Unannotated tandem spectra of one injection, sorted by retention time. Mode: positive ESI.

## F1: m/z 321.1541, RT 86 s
	87.0451|3
	95.0500|3
	139.0400|2
	161.0226|4
	185.0423|5
	280.1744|7
	303.0902|4
	303.1410|100
	304.1442|16
	321.1557|67

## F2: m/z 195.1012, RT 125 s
	89.0601|52
	93.0703|34
	95.0495|31
	107.0870|40
	109.0650|32
	135.0804|100
	137.0959|41
	149.0961|38
	177.0907|34
	195.1039|85

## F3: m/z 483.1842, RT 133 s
	87.0445|65
	137.0596|100
	138.0631|58
	351.1413|52

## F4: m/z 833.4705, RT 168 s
	833.4699|100

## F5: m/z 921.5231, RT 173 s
	921.5223|100

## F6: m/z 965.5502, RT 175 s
	181.0495|1
	965.5484|100

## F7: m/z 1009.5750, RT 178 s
	1009.5745|100

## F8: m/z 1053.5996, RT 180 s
	1053.6008|100

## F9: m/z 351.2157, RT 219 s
	99.0444|22
	101.0600|34
	107.0858|14
	123.0804|14
	125.0961|17
	183.1015|17
	209.1201|12
	293.1743|12
	333.2053|20
	351.2200|100

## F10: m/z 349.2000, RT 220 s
	99.0444|8
	101.0600|8
	107.0858|6
	109.0650|5
	123.0805|5
	125.0961|6
	183.1013|6
	293.1735|5
	333.2111|7
	349.1982|100

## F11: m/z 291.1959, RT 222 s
	81.0704|62
	91.0546|79
	95.0859|74
	107.0858|74
	119.0856|61
	125.0961|62
	135.0803|73
	149.0960|60
	273.1890|69
	291.1999|100

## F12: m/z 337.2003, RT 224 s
	93.0703|7
	95.0869|9
	105.0339|11
	107.0860|8
	109.0663|7
	123.0820|7
	125.0962|9
	151.0754|8
	311.0572|9
	337.1979|100

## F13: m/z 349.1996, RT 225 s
	99.0444|8
	107.0858|5
	123.0807|5
	125.0962|7
	157.0495|6
	159.0652|6
	175.0754|6
	269.1742|9
	333.2110|8
	349.1986|100

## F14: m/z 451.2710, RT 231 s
	89.0602|5
	95.0870|4
	99.0444|4
	107.0860|5
	125.0961|7
	137.0597|5
	251.1252|5
	309.1665|8
	433.2581|9
	451.2679|100

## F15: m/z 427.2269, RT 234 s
	89.0601|19
	95.0859|12
	99.0444|16
	107.0858|17
	109.0651|15
	123.0441|12
	125.0961|20
	133.0861|13
	275.1317|12
	427.2274|100

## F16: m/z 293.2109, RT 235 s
	81.0704|78
	91.0547|98
	93.0703|78
	95.0859|100
	99.0444|75
	105.0702|97
	107.0858|90
	151.1115|69
	233.1331|72
	293.2151|72

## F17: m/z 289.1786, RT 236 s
	81.0705|5
	83.0861|5
	91.0545|5
	93.0702|5
	95.0859|7
	107.0858|6
	125.0962|5
	135.0804|5
	273.1887|6
	289.1765|100

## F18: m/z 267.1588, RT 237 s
	81.0704|40
	95.0859|38
	99.0444|42
	107.0858|37
	111.0443|35
	111.0807|28
	121.1013|33
	209.1172|48
	249.1480|40
	267.1614|100

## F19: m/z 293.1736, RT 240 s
	93.0703|43
	95.0859|37
	99.0444|36
	107.0870|36
	119.0857|29
	123.0434|41
	123.0805|32
	147.1166|29
	275.2046|34
	293.1772|100

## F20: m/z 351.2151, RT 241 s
	93.0703|7
	95.0858|12
	99.0444|11
	107.0857|8
	109.0650|7
	123.0805|8
	125.0961|6
	193.0159|7
	333.2103|8
	351.2139|100

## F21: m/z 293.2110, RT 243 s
	81.0704|85
	93.0702|87
	95.0859|99
	99.0444|84
	99.0808|81
	107.0857|100
	123.0805|73
	133.1011|74
	149.0958|84
	275.2044|78

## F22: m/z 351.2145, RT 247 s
	81.0705|2
	93.0703|4
	95.0859|3
	99.0443|3
	107.0858|3
	109.1013|2
	125.0962|3
	133.1028|2
	333.2050|3
	351.2138|100

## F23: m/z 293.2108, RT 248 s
	81.0704|55
	93.0702|63
	95.0496|79
	95.0859|70
	107.0858|67
	121.1013|47
	123.0805|51
	127.1118|50
	151.1116|100
	275.2043|60

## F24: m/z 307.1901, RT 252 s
	93.0704|39
	95.0859|46
	99.0444|54
	99.0807|41
	107.0857|40
	123.0805|44
	193.1222|43
	289.1840|46
	291.1945|75
	307.1933|100

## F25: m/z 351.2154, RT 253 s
	81.0712|8
	93.0702|10
	95.0859|11
	99.0444|7
	107.0857|10
	109.1014|9
	123.0807|7
	125.0977|8
	133.1012|6
	351.2139|100

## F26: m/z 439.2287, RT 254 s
	95.0495|8
	95.0860|12
	107.0858|11
	125.0976|9
	157.1243|11
	211.0939|11
	227.1312|10
	267.1198|8
	318.2784|12
	439.2276|100

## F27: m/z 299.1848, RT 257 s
	83.0496|26
	95.0859|16
	97.0651|17
	101.0600|91
	111.0443|100
	129.0546|61
	135.1167|40
	147.0650|28
	153.1272|48
	299.1824|55

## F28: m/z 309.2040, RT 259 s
	93.0703|70
	95.0859|69
	99.0444|94
	107.0858|71
	109.1014|68
	133.0664|73
	137.0595|77
	162.0673|99
	193.1220|93
	291.1998|100

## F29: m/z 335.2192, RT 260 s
	81.0704|75
	91.0555|77
	93.0703|85
	95.0859|99
	107.0858|92
	109.0649|65
	109.1027|74
	123.0808|68
	125.0976|68
	317.2144|100

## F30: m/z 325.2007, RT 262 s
	81.0704|78
	93.0702|69
	95.0859|100
	99.0444|86
	107.0858|89
	123.0805|70
	141.0927|70
	289.1842|71
	307.1952|71
	325.2040|80

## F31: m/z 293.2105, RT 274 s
	81.0704|40
	95.0496|40
	95.0859|42
	107.0858|64
	121.1012|48
	125.0962|49
	133.1011|38
	149.0959|54
	151.1116|44
	275.2001|100

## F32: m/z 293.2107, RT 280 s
	81.0704|65
	93.0703|69
	95.0859|75
	99.0808|59
	107.0857|68
	151.1115|89
	163.1114|77
	275.2002|93
	277.2200|56
	293.2150|100

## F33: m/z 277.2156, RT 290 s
	81.0704|100
	91.0546|64
	93.0702|87
	95.0859|96
	105.0701|48
	107.0857|73
	109.1014|57
	119.0856|51
	121.1012|70
	135.1167|64

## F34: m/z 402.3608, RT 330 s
	81.0704|2
	85.1017|2
	89.0601|4
	91.0546|11
	95.0859|2
	133.0858|2
	283.2627|100
	284.2660|23
	310.3099|5
	402.3639|36

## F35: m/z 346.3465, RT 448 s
	91.0556|42
	92.0589|3
	119.0867|1
	135.0812|1
	135.1195|1
	254.2592|2
	254.2839|27
	255.2923|4
	300.2010|1
	346.3462|100

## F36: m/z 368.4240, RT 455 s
	80.9490|1
	85.0765|13
	85.1024|1
	90.9779|2
	95.0865|1
	256.3018|1
	322.3135|1
	327.2339|1
	328.2365|1
	368.4246|100

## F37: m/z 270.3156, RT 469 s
	84.9611|9
	124.0885|13
	148.0888|13
	192.9135|13
	220.8865|9
	230.1395|18
	247.8744|8
	248.8798|7
	248.9042|11
	270.3150|100

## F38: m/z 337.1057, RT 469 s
	148.0887|8
	149.0708|68
	213.1135|23
	218.8716|8
	232.8714|16
	272.8646|21
	290.8761|22
	292.8799|8
	296.1499|88
	337.1042|100

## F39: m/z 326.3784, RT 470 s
	186.2213|6
	206.8873|5
	224.8977|7
	225.8963|5
	252.8924|4
	262.8769|14
	263.8802|11
	280.8924|8
	281.8912|7
	326.3775|100

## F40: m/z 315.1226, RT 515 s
	90.9239|2
	105.0349|17
	105.1401|1
	133.8985|1
	139.1698|1
	149.0596|100
	150.0627|17

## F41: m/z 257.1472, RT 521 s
	84.9606|4
	140.0680|100
	194.9449|4
	197.8934|4
	200.9200|4
	217.9616|7
	228.9164|4
	234.9559|14
	253.8833|8
	257.1506|9

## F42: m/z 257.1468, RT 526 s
	140.0680|100
	141.0722|5
	194.9461|3
	200.9202|2
	217.9611|6
	228.9160|2
	234.9310|3
	234.9554|13
	253.8828|3
	257.1479|12

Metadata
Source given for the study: environmental samples
Instrument: Q Exactive
Material: surface swab
Setting: roommates apartment
Extract: 50% ethanol swab
Study: MS Human Habitat Group 4
